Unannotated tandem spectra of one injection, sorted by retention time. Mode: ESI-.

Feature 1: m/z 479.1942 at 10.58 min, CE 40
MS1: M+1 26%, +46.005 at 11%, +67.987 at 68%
411.2070	100
383.2177	8
381.1999	9
351.9960	5
300.9920	50
174.9557	39
160.9775	9
146.9601	26
118.9663	12
102.0675	4

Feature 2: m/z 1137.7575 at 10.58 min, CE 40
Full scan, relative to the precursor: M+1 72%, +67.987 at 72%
1137.7720	14
1134.8035	7
1088.9348	8
1071.1305	8
833.5215	100
817.3997	8
710.8658	22
684.0762	8
300.9858	69
279.2359	28
279.2051	8
255.2357	28
252.2871	7
241.0143	13
211.1001	8
152.9960	9
78.9583	19

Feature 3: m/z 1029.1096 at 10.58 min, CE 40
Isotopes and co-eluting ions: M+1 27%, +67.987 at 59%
710.9341	33
375.3139	31
320.0608	35
301.0178	70
300.9593	100
300.9041	30
112.9853	39
79.0334	36

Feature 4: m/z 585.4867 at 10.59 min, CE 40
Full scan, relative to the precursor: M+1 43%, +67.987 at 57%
585.4863	72
301.0042	4
281.2484	100

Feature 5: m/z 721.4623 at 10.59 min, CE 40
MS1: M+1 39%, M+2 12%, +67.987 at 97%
711.0507	16
678.0741	10
585.4939	21
461.6846	8
349.2373	83
329.0413	10
302.8481	8
301.0074	40
300.9637	22
281.2489	100
255.2357	18
159.0996	9
159.0393	8
151.0961	7
118.0940	8
112.9853	21
97.8589	7
65.9943	8
57.9498	8

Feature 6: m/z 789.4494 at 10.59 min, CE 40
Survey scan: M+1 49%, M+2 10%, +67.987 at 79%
711.6240	22
369.7345	15
349.2367	89
301.0111	36
300.9690	42
281.2487	100
166.8153	14
160.9605	12
153.9377	14
112.9858	43
60.9347	14

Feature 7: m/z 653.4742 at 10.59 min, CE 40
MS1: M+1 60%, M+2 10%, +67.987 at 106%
585.4892	45
376.7025	6
349.2361	91
301.0064	37
300.9647	12
281.2487	100
90.0417	7

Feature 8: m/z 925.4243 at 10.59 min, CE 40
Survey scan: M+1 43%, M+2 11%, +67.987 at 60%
711.1003	31
487.6947	15
349.2395	16
300.9975	100
281.2543	17
278.9736	13
211.1015	15
142.1059	13
123.0242	13
110.9127	16

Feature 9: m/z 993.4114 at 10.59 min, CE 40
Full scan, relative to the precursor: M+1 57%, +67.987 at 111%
985.2293	22
964.6964	22
565.2746	24
359.0543	22
349.2421	23
300.9911	100
300.9386	19
281.2537	30
112.9856	28
109.1201	21
78.0763	20

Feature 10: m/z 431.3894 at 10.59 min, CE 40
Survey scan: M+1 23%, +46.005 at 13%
431.3899	100
424.9192	1
417.6544	1
389.3773	5
377.7417	1
373.1709	1
301.0065	2
300.9733	1
295.2348	1
282.9953	2
262.9904	1
226.9648	3
158.9785	6
130.9831	2
122.0361	1
81.0336	2
77.8801	1

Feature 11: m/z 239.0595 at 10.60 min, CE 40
223.0280	100
223.0048	5
102.9557	29
91.0209	7
74.9896	7

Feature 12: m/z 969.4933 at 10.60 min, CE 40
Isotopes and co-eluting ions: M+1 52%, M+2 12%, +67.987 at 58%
833.5243	22
710.1345	22
710.0024	23
491.1968	12
383.0962	12
360.1612	14
300.9816	100
292.1532	13
239.9671	13

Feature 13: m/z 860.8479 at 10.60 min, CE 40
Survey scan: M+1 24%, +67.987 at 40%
816.3199	48
665.3210	42
524.9538	42
301.0110	38
300.9787	100
89.9108	34

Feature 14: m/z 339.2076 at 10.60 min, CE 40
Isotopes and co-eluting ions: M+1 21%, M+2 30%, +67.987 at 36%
339.2057	100
318.9809	3
301.0022	13
298.9976	3
281.2481	22
271.2299	5
200.8520	3
183.0138	11
97.8666	3

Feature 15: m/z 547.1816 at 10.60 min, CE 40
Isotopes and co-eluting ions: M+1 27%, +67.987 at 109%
479.1980	14
411.2059	100
301.0061	16
300.9669	13
242.9470	14
215.8406	79
174.9557	73
160.9259	7
146.9606	42
118.9664	11
62.0302	7

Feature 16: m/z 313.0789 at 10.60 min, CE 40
300.9905	31
272.9979	7
252.9910	5
93.0007	7
91.0209	100
74.9896	17

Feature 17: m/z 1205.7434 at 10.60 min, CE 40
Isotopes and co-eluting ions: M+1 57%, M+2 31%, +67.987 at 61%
1039.7720	7
833.5122	38
659.0810	8
432.4206	7
301.0037	24
279.2321	12
255.2323	11
214.0514	13
214.0267	100
196.0696	6
158.9397	6

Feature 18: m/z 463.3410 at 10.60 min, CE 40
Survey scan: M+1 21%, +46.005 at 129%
463.3388	42
395.3538	100
395.2293	44
367.2347	14
349.3468	30
307.9315	6
214.0801	8
214.0394	33
214.0000	26
213.9664	6
158.9785	15
152.9973	11
130.9838	11
85.9608	7

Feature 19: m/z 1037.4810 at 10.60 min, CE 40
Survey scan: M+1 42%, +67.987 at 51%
850.9245	14
833.5308	19
710.0162	24
496.7643	16
355.8374	12
300.9935	100
241.0123	12

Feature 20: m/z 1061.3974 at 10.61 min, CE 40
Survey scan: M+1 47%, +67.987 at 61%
913.5118	12
710.5118	16
710.3845	24
648.7856	11
637.5665	14
360.7154	11
349.2397	15
321.2927	12
300.9857	100
281.2521	42
252.8360	11
244.0358	12
112.9855	12

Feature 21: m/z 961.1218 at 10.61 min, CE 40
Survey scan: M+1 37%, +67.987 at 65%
709.9880	40
527.9983	16
301.0014	100
248.9632	16
141.8703	19

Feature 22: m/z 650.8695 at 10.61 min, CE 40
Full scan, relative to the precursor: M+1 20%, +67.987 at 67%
471.7480	46
344.2477	38
301.0047	100
174.9578	68
94.0472	37

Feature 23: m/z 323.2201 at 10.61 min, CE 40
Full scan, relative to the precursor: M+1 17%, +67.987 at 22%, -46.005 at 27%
323.2204	57
303.0034	5
300.9879	66
300.9576	5
281.2534	7
255.2330	100
254.9897	6
186.9401	6
178.9940	8
155.9510	6
151.0007	5
133.8849	5

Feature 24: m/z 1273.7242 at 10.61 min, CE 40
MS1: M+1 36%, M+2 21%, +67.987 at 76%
833.5234	65
713.3712	28
710.3628	61
393.4558	28
301.0080	100
300.9670	56
104.0662	24

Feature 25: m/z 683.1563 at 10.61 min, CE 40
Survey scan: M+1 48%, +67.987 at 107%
611.6454	11
300.9901	100
158.9248	9
136.0437	9
84.9677	8
76.9621	9
67.9141	9

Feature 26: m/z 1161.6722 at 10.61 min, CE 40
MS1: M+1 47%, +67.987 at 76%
869.4669	25
812.3713	21
349.2408	26
301.0365	38
300.9808	100
281.2530	34
263.9939	17
238.0204	17

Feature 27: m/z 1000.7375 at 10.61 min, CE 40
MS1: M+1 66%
1000.7379	56
300.9846	8
279.2326	100
78.9577	13

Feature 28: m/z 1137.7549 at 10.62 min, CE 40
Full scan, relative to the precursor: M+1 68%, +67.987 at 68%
833.5175	67
584.2980	8
584.1918	8
545.0511	7
380.6573	8
315.0515	8
303.7843	7
301.0001	32
279.2352	17
255.2352	14
241.0143	11
218.1613	8
213.8076	26
213.7813	100
205.8470	7
78.9584	17

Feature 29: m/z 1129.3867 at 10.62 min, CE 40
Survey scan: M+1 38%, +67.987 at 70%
820.8986	16
816.7029	16
711.0984	17
710.9717	33
519.9412	17
455.7399	18
431.8704	17
389.8080	14
349.2407	29
300.9955	100
262.1565	15
103.0120	15

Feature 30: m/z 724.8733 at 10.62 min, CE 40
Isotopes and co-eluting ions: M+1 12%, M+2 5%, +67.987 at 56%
638.6680	8
316.9501	9
300.9824	23
248.9631	9
214.9187	100
164.0882	8
112.9857	28
64.9802	7

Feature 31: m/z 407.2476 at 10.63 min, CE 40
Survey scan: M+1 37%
407.2491	19
363.1850	100
339.2104	9
300.9900	19
147.0860	7
102.9565	6

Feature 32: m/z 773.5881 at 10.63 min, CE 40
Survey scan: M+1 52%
710.1372	28
641.3940	17
300.9943	100
272.7123	15

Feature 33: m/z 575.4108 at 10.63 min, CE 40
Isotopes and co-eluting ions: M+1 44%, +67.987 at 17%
575.4098	100
560.3967	23
541.7568	7
515.6797	6
300.9828	58
232.8218	5
207.0380	7
202.0922	7
177.0212	6
133.0285	33
112.9857	7
86.9420	6
82.0244	6
80.0319	6

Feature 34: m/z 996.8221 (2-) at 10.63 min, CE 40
1963.3860	13
1409.2386	13
300.9959	50
226.9465	10
225.0375	12
214.0762	100
214.0501	70
196.3094	11
157.4513	12
154.3901	11

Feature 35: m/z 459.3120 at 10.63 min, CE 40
397.3174	27
323.2229	27
300.9861	100
255.2370	66
112.9856	43

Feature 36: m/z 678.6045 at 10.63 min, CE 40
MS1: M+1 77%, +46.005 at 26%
678.6024	100
335.3343	33
301.0081	88
300.9673	47
209.0183	23
138.0175	16
88.0203	18
77.0078	13
50.9889	15

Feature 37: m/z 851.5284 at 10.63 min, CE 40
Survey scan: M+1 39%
710.6625	34
304.0975	24
301.0011	100
300.9429	40
247.1433	23
128.8785	26
78.0037	23

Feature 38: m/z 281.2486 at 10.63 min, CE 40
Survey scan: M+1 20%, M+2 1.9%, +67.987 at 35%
281.2487	100
281.2155	3
281.1988	2
281.1789	1

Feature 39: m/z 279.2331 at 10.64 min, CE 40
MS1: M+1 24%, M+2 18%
279.2329	100
259.0037	2
238.9952	1
224.7509	1
218.9897	1
210.9988	1
190.9936	1
142.9955	1
99.0870	1
91.9950	1

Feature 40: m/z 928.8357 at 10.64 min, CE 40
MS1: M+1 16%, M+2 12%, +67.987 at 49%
710.5847	43
710.4614	55
611.9577	30
301.0150	78
300.9709	100

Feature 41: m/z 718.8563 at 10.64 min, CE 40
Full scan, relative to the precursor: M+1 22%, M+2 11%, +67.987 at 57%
708.5245	8
545.7835	10
300.9948	28
255.2369	21
235.2706	10
215.0685	100
152.9956	11
80.9697	9
71.0135	8

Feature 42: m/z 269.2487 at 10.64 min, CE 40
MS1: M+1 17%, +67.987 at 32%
269.2484	100
248.9987	6
240.9920	2
228.9886	7
132.9793	3
116.9957	3
104.9841	2

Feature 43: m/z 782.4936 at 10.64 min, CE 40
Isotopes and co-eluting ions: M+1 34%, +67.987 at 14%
711.2386	23
516.4404	15
499.1054	18
378.9713	16
300.9914	100
300.2173	16
80.8789	13

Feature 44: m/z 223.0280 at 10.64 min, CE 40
223.0281	100
206.9968	4
202.9948	1
182.9896	1
149.0086	8
112.9858	1
93.0002	3
74.9896	8

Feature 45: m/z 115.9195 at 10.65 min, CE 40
115.9195	100
99.9255	27
78.1813	7
62.4243	18
51.4985	8

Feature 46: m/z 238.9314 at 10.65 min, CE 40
223.0281	100
102.9557	30
91.0210	7
74.9896	6

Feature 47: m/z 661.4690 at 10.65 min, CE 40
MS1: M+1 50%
661.4713	100
595.1273	16
587.4406	28
301.0098	73
300.9682	38
262.1478	14
175.0415	45
133.0300	35
87.9069	15
80.9273	15
67.0443	13
53.8942	13
51.9794	16

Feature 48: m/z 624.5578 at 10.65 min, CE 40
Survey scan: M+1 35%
624.5588	100
327.2940	11
301.0152	11
300.9704	17
281.2896	31
253.2229	9
231.0895	10

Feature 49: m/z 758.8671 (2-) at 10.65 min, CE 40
1240.9242	23
323.7189	20
300.9789	30
280.0643	20
219.7270	100
143.7862	22
134.3166	21
112.9841	22

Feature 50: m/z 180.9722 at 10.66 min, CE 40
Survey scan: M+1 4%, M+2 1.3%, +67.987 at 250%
112.9845	100

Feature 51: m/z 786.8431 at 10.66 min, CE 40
711.5476	41
407.8245	18
301.0022	100
295.0155	21
112.0787	22
75.9882	20

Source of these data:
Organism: Triticum aestivum
Mass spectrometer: Thermo Q Exactive HF-X Orbitrap
Preparation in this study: Grains (100 mg) ground in liquid nitrogen, extracted with 80% methanol, diluted to 53% methanol. Hypersil Gold C18 column, 12-min gradient, Q Exactive HF-X, positive and negative polarity.
Sample: method: negative polarity, C18; extract: 80% methanol; material: grain; strain: Zhengmai 7698; cultivar: ZM7698
Dataset: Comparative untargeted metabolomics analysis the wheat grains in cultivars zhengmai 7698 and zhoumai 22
